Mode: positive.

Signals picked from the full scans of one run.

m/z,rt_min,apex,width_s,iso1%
742.630,16.92,7.7e1,6,-
688.672,16.92,6.8e1,7,-
718.711,16.92,5.5e1,5,-
768.655,16.92,4.9e1,3,-
383.331,16.92,4.6e1,7,-
1021.873,16.92,3.9e1,3,-
613.519,16.93,1.6e2,5,-
583.501,16.93,1.6e2,7,-
558.484,16.93,1.3e2,7,-
488.395,16.93,8.4e1,2,-
772.630,16.93,6.3e1,8,-
313.241,16.93,5.8e1,10,-
574.513,16.94,1.5e2,4,-
641.550,16.94,1.4e2,4,-
438.383,16.94,1.3e2,7,-
553.536,16.94,1.1e2,5,-
851.264,16.94,8.0e1,5,-
744.587,16.94,7.0e1,2,-
739.627,16.94,6.2e1,6,-
832.248,16.94,3.9e1,6,-
512.419,16.95,1.5e2,7,-
669.558,16.95,1.2e2,9,-
335.280,16.95,1.1e2,5,-
537.430,16.95,9.2e1,4,-
514.430,16.95,8.3e1,7,-
693.529,16.95,5.3e1,5,-
1007.873,16.95,4.5e1,6,-
1001.869,16.95,4.0e1,5,-
523.492,16.95,1.6e2,3,-
498.402,16.95,1.5e2,8,-
473.378,16.95,1.4e2,23,-
702.556,16.95,1.3e2,13,-
504.441,16.95,1.1e2,5,-
671.573,16.95,1.1e2,6,-
554.468,16.95,1.0e2,4,-
380.323,16.95,8.9e1,9,-
512.506,16.95,8.5e1,4,-
273.170,16.95,8.3e1,8,-
533.369,16.95,6.8e1,7,-
389.289,16.95,5.6e1,7,-
